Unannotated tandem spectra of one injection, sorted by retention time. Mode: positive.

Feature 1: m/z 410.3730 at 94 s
410.3747 : 100; 59.0638 : 64; 393.3069 : 17; 132.1397 : 17; 375.2927 : 11; 224.1753 : 6; 393.3344 : 6; 357.2676 : 4; 308.1576 : 3; 88.1163 : 2

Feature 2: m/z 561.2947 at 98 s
561.2971 : 100; 59.0638 : 10; 544.3939 : 5; 502.2443 : 2; 498.2539 : 1; 499.1890 : 1; 306.2468 : 1; 501.2687 : 1; 500.9328 : 1; 501.2914 : 1

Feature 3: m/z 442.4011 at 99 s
442.4003 : 100; 296.2943 : 18; 59.0629 : 11; 327.2906 : 6; 88.1133 : 5; 407.2661 : 4; 155.1166 : 4; 425.3684 : 4; 410.3720 : 3; 310.3095 : 2

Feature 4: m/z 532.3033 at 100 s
391.2839 : 100; 473.2639 : 30; 327.2875 : 12; 146.9816 : 7; 332.2965 : 3; 390.3080 : 2

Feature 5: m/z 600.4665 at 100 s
600.4665 : 100; 184.0727 : 31; 415.2504 : 13; 583.4312 : 12; 583.4630 : 6; 539.1923 : 5; 539.2101 : 5; 133.0850 : 5; 177.1096 : 3; 89.0607 : 3

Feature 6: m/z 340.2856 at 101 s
340.2826 : 100; 322.2694 : 52; 305.2084 : 13; 305.2448 : 9; 86.0643 : 7; 211.0999 : 6; 323.2612 : 4; 323.2747 : 4; 88.1155 : 4; 322.2165 : 4

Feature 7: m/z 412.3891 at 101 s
412.3887 : 100; 59.0628 : 53; 88.1122 : 4; 100.1139 : 3; 395.3875 : 3; 59.0891 : 2; 395.3412 : 1; 352.3164 : 1

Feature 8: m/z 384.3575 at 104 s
59.0633 : 100; 352.3228 : 50; 335.2906 : 41; 88.1141 : 19; 334.3003 : 15; 227.1290 : 11; 317.2817 : 10; 367.2683 : 10; 367.3085 : 10; 295.2632 : 9

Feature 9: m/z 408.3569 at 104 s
408.3592 : 100; 149.0214 : 39; 391.2819 : 31; 59.0643 : 18; 195.1238 : 17; 292.1689 : 15; 391.3423 : 13; 167.0360 : 8; 113.1296 : 5; 155.0078 : 5

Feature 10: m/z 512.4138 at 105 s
184.0723 : 100; 512.4136 : 76; 185.0754 : 40; 186.0777 : 32; 495.3867 : 20; 327.2006 : 17; 494.3510 : 13; 133.0857 : 5; 89.0607 : 4; 177.1133 : 4

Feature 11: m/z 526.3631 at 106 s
526.3605 : 100; 341.3055 : 58; 508.3054 : 18; 421.2695 : 15; 509.4077 : 12; 509.2881 : 7; 354.3012 : 6; 477.2651 : 6; 445.2393 : 5; 431.2176 : 4

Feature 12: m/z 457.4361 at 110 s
457.4330 : 100; 88.1136 : 76; 328.2952 : 15; 422.2749 : 11; 88.0763 : 9; 132.1400 : 6; 59.0638 : 5; 198.9968 : 4; 169.0233 : 4; 352.3107 : 2

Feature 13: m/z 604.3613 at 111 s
604.3611 : 100; 88.1126 : 14; 463.3489 : 8; 263.1617 : 7; 507.4282 : 5; 532.3355 : 5; 541.2856 : 5; 544.2499 : 4; 207.1024 : 4; 441.3206 : 4

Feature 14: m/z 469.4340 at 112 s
469.4289 : 100; 100.1114 : 27; 284.1805 : 23; 328.2906 : 15; 452.3739 : 8; 240.2292 : 6; 283.1818 : 6; 323.3052 : 5; 411.3052 : 5; 391.2696 : 5

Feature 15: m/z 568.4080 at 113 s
510.3535 : 100; 568.4076 : 15; 184.0728 : 11; 492.3434 : 7; 104.1075 : 2

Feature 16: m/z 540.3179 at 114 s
482.3590 : 100; 532.3434 : 17; 104.1066 : 11; 341.3063 : 7; 184.0743 : 3; 532.3176 : 3; 327.1938 : 3; 523.2878 : 3; 473.2761 : 2

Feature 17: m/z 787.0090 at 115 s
532.3371 : 100; 787.0145 : 24; 473.2637 : 21; 533.3393 : 2

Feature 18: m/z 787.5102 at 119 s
532.3371 : 100; 787.5112 : 49; 533.3410 : 45; 473.2636 : 19; 510.3551 : 9; 474.2669 : 8; 104.1075 : 3; 727.2822 : 2

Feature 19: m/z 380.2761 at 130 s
380.2768 : 100; 222.1458 : 44; 250.1779 : 32; 193.1431 : 29; 221.1750 : 25; 378.2616 : 15; 334.2720 : 15; 238.1410 : 13; 266.1721 : 11; 81.0201 : 9

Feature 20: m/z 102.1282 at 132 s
102.1292 : 100; 60.0482 : 73; 60.0846 : 16; 58.0686 : 9; 74.0977 : 7; 84.0846 : 3; 72.0843 : 2

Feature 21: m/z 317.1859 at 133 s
256.9631 : 100; 299.1804 : 40; 282.2441 : 25; 236.2160 : 20; 218.1959 : 19; 300.2553 : 18; 282.2176 : 16; 257.1436 : 15; 275.1509 : 14; 196.9681 : 12

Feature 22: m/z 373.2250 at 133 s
295.1964 : 100; 355.2162 : 34; 355.3073 : 21; 356.1167 : 16; 355.2530 : 13; 271.9378 : 11; 313.1992 : 11; 332.1877 : 9; 355.2884 : 9; 356.2941 : 8

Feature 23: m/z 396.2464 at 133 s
295.1939 : 100; 396.2499 : 15; 355.2165 : 15; 379.2829 : 8; 287.2377 : 6; 209.1146 : 5; 313.2048 : 4; 269.2249 : 4; 336.2196 : 3; 238.1231 : 3

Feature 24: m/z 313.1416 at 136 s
149.0232 : 100; 295.1942 : 95; 91.0556 : 71; 313.1400 : 63; 205.0856 : 26; 296.2315 : 8; 59.0634 : 6; 239.0678 : 5; 278.2162 : 4; 296.1920 : 4

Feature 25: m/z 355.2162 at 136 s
295.1947 : 100; 338.3414 : 30; 355.2196 : 26; 313.2109 : 5; 59.0637 : 5; 321.3188 : 4; 303.3111 : 3; 255.1286 : 3; 296.1953 : 2

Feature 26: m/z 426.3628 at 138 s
426.3639 : 100; 409.3523 : 13; 59.0662 : 12; 210.1515 : 8; 363.2174 : 7; 282.2767 : 6; 366.2782 : 5; 353.3183 : 5; 88.1140 : 5; 135.1196 : 4

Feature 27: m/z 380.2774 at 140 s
380.2755 : 100; 222.1453 : 74; 193.1423 : 69; 250.1767 : 53; 221.1739 : 51; 334.2704 : 33; 81.0197 : 18; 238.1389 : 17; 266.1720 : 14; 178.1199 : 13

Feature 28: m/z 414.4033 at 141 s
414.4032 : 100; 59.0635 : 36; 88.1125 : 18; 354.2375 : 10; 376.3168 : 8; 102.1263 : 5; 295.1879 : 5; 397.3062 : 2; 379.3675 : 2; 74.1009 : 2

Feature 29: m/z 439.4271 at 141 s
439.4220 : 100; 88.1139 : 62; 422.3566 : 11; 240.1552 : 9; 239.1473 : 8; 321.2053 : 8; 59.0640 : 5; 421.3698 : 5; 352.3205 : 3; 335.2947 : 2

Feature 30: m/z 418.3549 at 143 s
418.3531 : 100; 59.0635 : 30; 383.3098 : 14; 401.3456 : 10; 88.1123 : 7; 60.0643 : 6; 383.2430 : 5; 365.3130 : 5; 400.3358 : 4; 179.0352 : 3

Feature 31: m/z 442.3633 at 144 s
442.3634 : 100; 59.0627 : 36; 322.2132 : 17; 88.1127 : 10; 407.2520 : 8; 321.2092 : 7; 425.3032 : 5; 327.2844 : 4; 382.2328 : 3; 89.1172 : 3

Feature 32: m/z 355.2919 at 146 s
338.3159 : 100; 338.3413 : 46; 310.3175 : 26; 320.3019 : 25; 302.2929 : 19; 83.0874 : 12; 282.2656 : 10; 321.3163 : 10; 71.0871 : 10; 100.1148 : 9

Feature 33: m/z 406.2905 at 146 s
406.2963 : 100; 250.1758 : 95; 376.3147 : 60; 306.2005 : 60; 261.2062 : 54; 260.1976 : 36; 221.1720 : 26; 360.2776 : 9; 81.0163 : 8; 192.1341 : 8

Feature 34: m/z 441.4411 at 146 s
321.2109 : 100; 441.4402 : 94; 88.1127 : 59; 381.2310 : 21; 354.3342 : 8; 339.2195 : 6; 88.0778 : 4; 383.3090 : 4

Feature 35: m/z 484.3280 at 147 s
484.3267 : 100; 343.3124 : 44; 466.3262 : 14; 341.3025 : 10; 466.3062 : 9; 342.3076 : 7; 423.2788 : 7; 312.3180 : 3; 216.0618 : 2; 71.0919 : 1

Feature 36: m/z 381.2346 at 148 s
321.2111 : 100; 222.1474 : 36; 193.1419 : 32; 194.1431 : 31; 223.1491 : 31; 239.1425 : 23; 238.1414 : 20; 289.2426 : 16; 364.3252 : 15; 335.2742 : 12

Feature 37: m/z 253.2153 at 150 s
225.1491 : 100; 223.1252 : 77; 236.1822 : 64; 236.1675 : 46; 83.0815 : 46; 211.1373 : 39; 211.0963 : 39; 84.0848 : 37; 180.1042 : 36; 127.0630 : 30

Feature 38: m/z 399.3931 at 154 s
354.3353 : 100; 399.3927 : 72; 336.3283 : 51; 319.3016 : 22; 299.1628 : 21; 337.3118 : 17; 199.0735 : 9; 212.2026 : 7; 290.2552 : 7; 382.2991 : 6

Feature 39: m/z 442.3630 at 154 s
442.3623 : 100; 88.1136 : 44; 59.0640 : 36; 89.1161 : 14; 327.2850 : 11; 407.2685 : 4; 155.0103 : 4; 407.2549 : 3; 297.2710 : 3; 407.3599 : 2

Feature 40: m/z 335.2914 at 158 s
335.2921 : 100; 256.9644 : 11; 149.0221 : 4; 317.2499 : 1; 300.2217 : 1; 59.0634 : 1; 125.0990 : 1; 84.0831 : 1

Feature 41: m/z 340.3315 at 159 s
59.0637 : 100; 340.3312 : 65; 323.2939 : 9; 88.1141 : 7; 198.1830 : 7; 323.1965 : 5; 280.2114 : 5; 282.2767 : 4; 322.2799 : 3; 119.0829 : 3

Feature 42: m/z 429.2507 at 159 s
429.2506 : 100; 295.1944 : 91; 369.2317 : 14; 309.2093 : 3; 411.2307 : 2

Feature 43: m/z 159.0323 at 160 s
98.9749 : 100; 141.0903 : 25; 97.0656 : 23; 54.9914 : 14; 159.0319 : 12; 113.0654 : 8; 123.0493 : 7; 99.9810 : 6; 98.9983 : 6; 71.9550 : 6

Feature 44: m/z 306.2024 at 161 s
306.1989 : 100; 289.2539 : 23; 289.1354 : 20; 113.0621 : 16; 88.1114 : 15; 271.1236 : 13; 219.1725 : 13; 271.1565 : 10; 289.2661 : 9; 289.2253 : 7

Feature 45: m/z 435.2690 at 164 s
353.2633 : 100; 435.2670 : 75; 154.1193 : 30; 171.1497 : 26; 375.2407 : 20; 88.1174 : 7; 104.9897 : 6; 104.9994 : 4; 418.3293 : 4; 400.3292 : 4

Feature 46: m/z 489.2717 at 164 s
429.2508 : 100; 295.1952 : 52; 369.2336 : 6; 429.1963 : 3; 430.2589 : 3; 446.2758 : 2; 210.1831 : 2; 427.1957 : 2; 353.1550 : 2; 351.2214 : 2

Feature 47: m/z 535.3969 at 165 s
535.3971 : 100; 526.8901 : 31; 177.1101 : 8; 133.0861 : 6; 475.2990 : 5; 406.2434 : 5; 440.1385 : 5; 414.7598 : 4; 221.1382 : 3; 243.1482 : 3

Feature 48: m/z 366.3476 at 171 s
59.0634 : 100; 366.3461 : 79; 279.0925 : 39; 88.1138 : 13; 324.1949 : 7; 201.0465 : 6; 223.1067 : 4; 282.1801 : 3; 139.0120 : 3; 349.2664 : 2

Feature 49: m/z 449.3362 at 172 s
449.3347 : 100; 59.0625 : 34; 366.2126 : 4; 432.2896 : 4; 344.0318 : 3; 328.9850 : 3; 295.3232 : 3; 414.3201 : 2; 432.3160 : 2; 388.9526 : 1

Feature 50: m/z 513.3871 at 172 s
513.3938 : 100; 504.8764 : 28; 133.0865 : 8; 327.2028 : 6; 89.0611 : 5; 328.1952 : 5; 452.2592 : 4; 177.1081 : 3; 384.2448 : 3; 496.3965 : 3

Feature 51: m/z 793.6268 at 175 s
408.3083 : 100; 793.6276 : 43; 221.1747 : 30; 250.1775 : 29; 266.1725 : 13; 362.3033 : 12; 406.2925 : 11; 220.1669 : 3; 222.1821 : 3; 249.1692 : 2

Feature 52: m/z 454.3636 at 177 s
454.3624 : 100; 69.0464 : 56; 419.3469 : 16; 437.4302 : 12; 413.2675 : 10; 401.3309 : 6; 437.3719 : 6; 365.3204 : 4; 339.2862 : 3; 401.3518 : 2

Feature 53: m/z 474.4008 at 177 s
88.1136 : 100; 89.1168 : 25; 88.0767 : 5; 89.0793 : 2

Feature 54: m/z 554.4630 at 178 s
371.0999 : 100; 554.4587 : 58; 355.0679 : 48; 223.0592 : 21; 281.0503 : 20; 537.4380 : 19; 266.9966 : 15; 537.1453 : 11; 207.0312 : 9; 297.0826 : 9

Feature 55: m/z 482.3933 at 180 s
482.3984 : 100; 97.0768 : 85; 465.3802 : 20; 282.1273 : 11; 341.3101 : 10; 283.1693 : 9; 441.3388 : 5; 447.3531 : 4; 133.0851 : 4; 299.0758 : 3

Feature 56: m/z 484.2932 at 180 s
326.1635 : 100; 266.1426 : 97; 282.1385 : 31; 342.1585 : 30; 296.1547 : 28; 484.2902 : 28; 298.1612 : 18; 99.0913 : 16; 236.1352 : 15; 264.1287 : 14

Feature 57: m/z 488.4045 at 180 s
102.1290 : 100; 103.0870 : 57; 488.4093 : 48; 103.1323 : 32; 101.1087 : 5; 471.3343 : 4; 244.1879 : 4; 86.0607 : 4; 245.1971 : 4; 387.3275 : 3

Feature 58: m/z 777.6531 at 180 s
777.6537 : 100; 392.3341 : 57; 234.2037 : 49; 250.1982 : 19; 204.1933 : 12; 205.2008 : 11; 233.1959 : 10; 346.3283 : 9; 390.3162 : 8; 206.2093 : 5

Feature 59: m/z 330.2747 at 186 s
149.0232 : 100; 313.1429 : 96; 330.2727 : 75; 91.0547 : 73; 205.0853 : 41; 295.2269 : 13; 313.2368 : 12; 277.2160 : 8; 239.0694 : 7; 313.2759 : 4

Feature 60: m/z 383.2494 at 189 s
323.2243 : 100; 383.2516 : 37; 309.2074 : 4; 341.2377 : 4; 157.1016 : 2

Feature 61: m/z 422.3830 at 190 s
405.3553 : 100; 169.0273 : 8; 89.0624 : 7; 381.2369 : 6; 209.1122 : 6; 88.1172 : 5; 133.0868 : 4; 302.0315 : 3; 57.0698 : 3; 195.1299 : 3

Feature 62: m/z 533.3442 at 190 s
533.3452 : 100; 275.1228 : 12; 319.1148 : 12; 473.2363 : 9; 473.2620 : 7; 473.3203 : 4; 309.2098 : 4; 148.0665 : 2; 222.0450 : 2; 177.0444 : 2

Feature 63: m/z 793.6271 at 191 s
408.3089 : 100; 793.6264 : 62; 221.1753 : 48; 250.1782 : 36; 362.3046 : 19; 266.1731 : 18; 220.1670 : 7; 294.1674 : 5; 222.1823 : 4; 249.1708 : 4

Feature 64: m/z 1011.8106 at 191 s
1011.8086 : 100; 667.5173 : 84; 727.5384 : 13; 309.2072 : 3; 635.4869 : 2; 951.8011 : 2

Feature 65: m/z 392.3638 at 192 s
234.2031 : 100; 149.0231 : 89; 150.0262 : 47; 204.1922 : 26; 250.1970 : 26; 392.3597 : 15; 167.0329 : 13; 59.0637 : 12; 205.1979 : 11; 168.0364 : 9

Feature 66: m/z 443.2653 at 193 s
323.2246 : 100; 309.2094 : 59; 383.2434 : 34; 327.2195 : 5; 324.2270 : 5; 341.2281 : 3

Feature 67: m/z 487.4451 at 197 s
102.1288 : 100; 487.4451 : 99; 228.1988 : 4; 100.1130 : 4; 427.2840 : 4; 423.3254 : 4; 227.1640 : 4; 101.1074 : 4; 60.0879 : 3; 244.1897 : 3

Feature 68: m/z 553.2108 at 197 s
553.2088 : 100; 497.1479 : 55; 441.0873 : 21; 351.0409 : 19; 408.3206 : 2; 163.0178 : 2; 189.0260 : 2; 105.0750 : 2; 535.4078 : 2; 185.0680 : 1

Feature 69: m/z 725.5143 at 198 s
725.5189 : 100; 609.2706 : 53; 351.0380 : 28; 665.3335 : 24; 407.0999 : 20; 59.0640 : 12; 553.2177 : 5; 717.0200 : 4; 716.9974 : 3; 133.0873 : 3

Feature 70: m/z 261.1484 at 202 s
98.9761 : 100; 99.9798 : 49; 158.9925 : 32; 141.0070 : 31; 140.0020 : 31; 201.0632 : 27; 160.0406 : 19; 159.0249 : 19; 244.1606 : 17; 159.9987 : 14

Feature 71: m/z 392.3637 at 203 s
149.0228 : 100; 150.0263 : 59; 167.0336 : 14; 59.0631 : 9; 280.1634 : 9; 392.3626 : 7; 168.0364 : 5; 71.0881 : 4; 279.1570 : 4; 262.1502 : 3

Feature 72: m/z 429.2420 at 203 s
429.2391 : 100; 383.3291 : 6; 88.1142 : 5; 368.9769 : 3; 369.2155 : 2; 411.3794 : 1; 165.0835 : 1; 137.0919 : 1; 59.0651 : 1; 89.1114 : 1

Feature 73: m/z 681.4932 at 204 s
681.4941 : 100; 664.4542 : 13; 672.9782 : 12; 608.3804 : 5; 133.0855 : 5; 496.2639 : 3; 177.1114 : 3; 265.1656 : 3; 117.0920 : 2; 546.8325 : 2

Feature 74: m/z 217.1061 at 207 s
217.1045 : 100; 158.0136 : 14; 98.9769 : 13; 200.1332 : 9; 59.0617 : 6; 200.0973 : 5; 155.0711 : 4; 182.0813 : 3; 173.0802 : 3; 101.0616 : 3

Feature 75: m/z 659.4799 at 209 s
659.4806 : 100; 597.2114 : 10; 650.9727 : 7; 350.3027 : 5; 350.0610 : 4; 349.2735 : 4; 599.2817 : 3; 598.2224 : 3; 350.2644 : 3; 465.2267 : 3

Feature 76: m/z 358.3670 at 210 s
358.3662 : 100; 341.0950 : 58; 317.3182 : 18; 323.3192 : 7; 256.9639 : 6; 341.3163 : 5; 313.1383 : 3; 340.2592 : 3; 340.3652 : 3; 299.2483 : 2

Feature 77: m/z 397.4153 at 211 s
88.1137 : 100; 397.4148 : 24; 88.0766 : 9; 285.1645 : 3

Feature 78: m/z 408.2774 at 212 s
149.0230 : 100; 408.2779 : 74; 391.2831 : 60; 348.2576 : 36; 167.0326 : 13; 279.1577 : 10; 346.2426 : 5; 71.0890 : 3; 261.1478 : 3; 221.1738 : 3

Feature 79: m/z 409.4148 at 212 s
149.0231 : 100; 392.2850 : 93; 100.1125 : 63; 150.0268 : 49; 409.4141 : 42; 349.2611 : 36; 167.0331 : 16; 280.1630 : 8; 168.0359 : 7; 348.2634 : 7

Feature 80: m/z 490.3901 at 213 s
490.3895 : 100; 332.2923 : 48; 100.1123 : 42; 473.3974 : 18; 180.9806 : 14; 207.1002 : 9; 430.2528 : 6; 391.2877 : 4; 473.3712 : 4; 455.3747 : 4

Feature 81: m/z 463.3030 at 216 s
381.2980 : 100; 463.2998 : 47; 403.2786 : 20; 104.9926 : 8; 329.2419 : 6; 445.3647 : 4

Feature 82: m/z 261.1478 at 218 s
98.9778 : 100; 99.9791 : 59; 160.0377 : 54; 159.0340 : 43; 244.1190 : 40; 201.0273 : 38; 201.0639 : 36; 160.0062 : 34; 140.0027 : 32; 226.1497 : 25

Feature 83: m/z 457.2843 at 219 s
457.2823 : 100; 323.2244 : 76; 397.2625 : 10; 401.2221 : 7; 379.2516 : 2; 345.1660 : 2; 439.2647 : 2

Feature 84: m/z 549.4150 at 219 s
549.4127 : 100; 540.8975 : 24; 489.2510 : 14; 177.1142 : 8; 317.1133 : 7; 531.3530 : 5; 89.0571 : 4; 487.2526 : 4; 133.0885 : 3; 513.1627 : 3

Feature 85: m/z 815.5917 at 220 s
815.5858 : 100; 457.2829 : 72; 755.5686 : 26; 323.2251 : 14; 663.5271 : 7; 397.2643 : 5; 681.5314 : 5; 415.2715 : 5

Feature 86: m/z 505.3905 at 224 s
505.3900 : 100; 496.8750 : 43; 165.0916 : 8; 177.1105 : 7; 133.0857 : 6; 89.0622 : 5; 362.2266 : 5; 447.3813 : 4; 488.3666 : 4; 221.1385 : 4

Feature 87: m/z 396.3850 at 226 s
396.3897 : 100; 59.0633 : 68; 336.3280 : 20; 379.3068 : 19; 60.0688 : 17; 337.3347 : 9; 378.3351 : 7; 295.2215 : 6; 161.1357 : 5; 320.3040 : 5

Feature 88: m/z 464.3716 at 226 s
464.3739 : 100; 74.0986 : 62; 429.3691 : 15; 447.1148 : 7; 375.2607 : 5; 429.3859 : 5; 423.3292 : 5; 165.0923 : 4; 171.1379 : 3; 447.3739 : 3

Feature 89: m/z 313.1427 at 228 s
149.0228 : 100; 91.0555 : 71; 313.1421 : 54; 205.0855 : 25; 296.2263 : 16; 59.0618 : 5; 278.2198 : 5; 253.1396 : 3; 212.1295 : 3; 295.2223 : 3

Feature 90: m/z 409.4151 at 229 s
149.0227 : 100; 392.2895 : 74; 150.0260 : 48; 167.0343 : 15; 74.0993 : 11; 280.1619 : 10; 279.1584 : 10; 168.0378 : 9; 409.4133 : 7; 71.0850 : 5

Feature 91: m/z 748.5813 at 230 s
413.2679 : 100; 358.3102 : 14; 184.0713 : 14; 682.4304 : 9; 341.0938 : 6; 730.5380 : 5; 730.5080 : 3

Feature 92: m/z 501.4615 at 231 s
501.4594 : 100; 88.1131 : 51; 484.4146 : 4; 88.0792 : 3; 59.0646 : 3; 111.0920 : 3; 441.3234 : 2; 483.3444 : 2; 463.2931 : 2; 466.3283 : 1

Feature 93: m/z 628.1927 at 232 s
371.0995 : 100; 355.0678 : 85; 628.1890 : 78; 445.1198 : 28; 223.0621 : 24; 341.0173 : 17; 281.0506 : 16; 429.0894 : 15; 266.9965 : 14; 593.1547 : 9

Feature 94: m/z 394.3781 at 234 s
59.0636 : 100; 394.3784 : 99; 377.3246 : 7; 151.0281 : 6; 150.0278 : 5; 195.1212 : 5; 149.0227 : 3; 152.0293 : 2

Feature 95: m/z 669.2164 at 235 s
669.2199 : 100; 59.0636 : 16; 279.0927 : 7; 652.4279 : 3; 608.9243 : 2; 184.0756 : 2; 609.0479 : 2; 413.2815 : 2; 607.2292 : 1; 440.9729 : 1

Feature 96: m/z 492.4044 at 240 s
102.1285 : 100; 492.4019 : 87; 475.2980 : 44; 363.1709 : 31; 419.2325 : 23; 307.1085 : 11; 251.0459 : 6; 391.2831 : 6; 149.0196 : 4; 101.1078 : 3

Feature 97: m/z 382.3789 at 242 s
59.0636 : 100; 382.3780 : 83; 88.1127 : 11; 365.2382 : 6; 365.3437 : 3; 59.0861 : 3

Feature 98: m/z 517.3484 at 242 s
517.3477 : 100; 457.3242 : 33; 457.2756 : 6; 323.2232 : 4; 500.3795 : 2; 102.1284 : 2; 413.2680 : 2; 103.0871 : 1; 455.2214 : 1; 59.0606 : 1

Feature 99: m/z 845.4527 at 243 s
316.1076 : 100; 845.4510 : 77; 520.5131 : 71; 179.0348 : 55; 625.2223 : 54; 783.3179 : 34; 682.5610 : 31; 182.0454 : 27; 204.0873 : 24; 487.3661 : 21

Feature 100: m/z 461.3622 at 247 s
461.3666 : 100; 443.3517 : 23; 401.3358 : 13; 401.3554 : 13; 383.3304 : 10; 165.0887 : 5; 59.0647 : 4; 123.0767 : 3; 183.1124 : 2; 81.0713 : 2

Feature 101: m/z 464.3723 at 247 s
464.3753 : 100; 74.0982 : 45; 446.3716 : 13; 447.3798 : 3; 343.0103 : 3; 423.3147 : 2; 447.3983 : 2; 431.0904 : 2; 264.1680 : 1; 127.0838 : 1

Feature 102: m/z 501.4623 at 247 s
501.4607 : 100; 88.1132 : 52; 88.0771 : 5; 111.0923 : 3; 484.3671 : 3; 441.3160 : 3; 413.2686 : 2; 483.3596 : 2; 59.0640 : 2; 102.1302 : 1

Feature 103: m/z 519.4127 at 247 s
519.4139 : 100; 210.1828 : 32; 413.2571 : 14; 227.2125 : 14; 129.1013 : 10; 59.0617 : 10; 502.4543 : 8; 129.1390 : 6

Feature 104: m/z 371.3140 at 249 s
371.3112 : 100; 129.0544 : 76; 59.0634 : 38; 111.0438 : 31; 259.1903 : 28; 241.1783 : 23; 147.0647 : 22; 354.3469 : 15; 101.0587 : 15; 284.1966 : 8

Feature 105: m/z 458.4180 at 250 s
458.4204 : 100; 88.1129 : 78; 398.2990 : 30; 441.3240 : 19; 351.3382 : 12; 423.3665 : 9; 233.1543 : 6; 315.1788 : 6; 413.3835 : 5; 441.3611 : 5

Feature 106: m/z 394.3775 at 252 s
394.3792 : 100; 59.0635 : 82; 377.3242 : 12; 151.0284 : 9; 150.0254 : 9; 149.0221 : 8; 195.1227 : 7; 152.0312 : 3; 169.0378 : 2; 89.0594 : 2

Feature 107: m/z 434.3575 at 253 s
434.3595 : 100; 399.3172 : 13; 417.3255 : 10; 374.2691 : 10; 393.2923 : 4; 210.1174 : 4; 351.1829 : 3; 417.3747 : 3; 207.1411 : 3; 374.2820 : 3

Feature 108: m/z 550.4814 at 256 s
550.4788 : 100; 88.1138 : 28; 458.2908 : 10; 490.2581 : 2; 89.1157 : 2; 520.3271 : 2; 463.3725 : 2; 463.3886 : 2; 520.3701 : 2; 509.3512 : 2

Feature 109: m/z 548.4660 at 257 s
548.4645 : 100; 88.1128 : 41; 458.2934 : 14; 518.3086 : 4; 360.3184 : 2; 360.3325 : 2; 390.3340 : 1; 181.0813 : 1

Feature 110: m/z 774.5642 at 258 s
774.5612 : 100; 756.5524 : 25; 184.0718 : 14; 523.4719 : 14; 436.3070 : 4; 407.3149 : 3; 437.3144 : 3; 694.5303 : 3; 406.3055 : 3; 757.4416 : 2

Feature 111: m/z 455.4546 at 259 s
88.1135 : 100; 414.2694 : 79; 455.4564 : 45; 88.0766 : 16; 413.2632 : 7; 438.4410 : 3; 312.3215 : 2; 302.1344 : 2; 285.1792 : 2

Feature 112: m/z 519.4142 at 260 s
519.4154 : 100; 361.3266 : 17; 59.0646 : 16; 502.3835 : 3; 180.9754 : 2

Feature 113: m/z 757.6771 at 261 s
390.3347 : 100; 757.6771 : 22; 360.3239 : 21

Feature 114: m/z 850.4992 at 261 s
599.5023 : 100; 850.5006 : 36; 833.4737 : 15; 832.5822 : 5; 483.3486 : 4; 573.4730 : 3

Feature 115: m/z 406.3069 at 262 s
406.3098 : 100; 69.0498 : 10; 364.2100 : 9; 149.0203 : 5; 88.1126 : 5; 345.3619 : 5; 389.2979 : 4; 281.0421 : 3; 228.1976 : 3

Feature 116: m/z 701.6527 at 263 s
184.0707 : 100; 361.3244 : 94; 362.3353 : 60; 338.3425 : 54; 363.3406 : 51; 399.2395 : 21; 321.3016 : 21; 360.3217 : 20; 684.3958 : 18; 303.3051 : 18

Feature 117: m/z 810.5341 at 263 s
337.2723 : 100; 810.5283 : 90; 793.4980 : 63; 359.2567 : 62; 335.2563 : 27; 361.2739 : 24; 775.4931 : 20; 311.2553 : 13; 385.2745 : 12; 750.6019 : 9

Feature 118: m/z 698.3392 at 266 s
360.3237 : 100; 361.3271 : 95

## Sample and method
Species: Homo sapiens
Material: cultured cells
Genotype: ACADM knockdown (shACADM6)
Strain: GSC 8-11
Dataset: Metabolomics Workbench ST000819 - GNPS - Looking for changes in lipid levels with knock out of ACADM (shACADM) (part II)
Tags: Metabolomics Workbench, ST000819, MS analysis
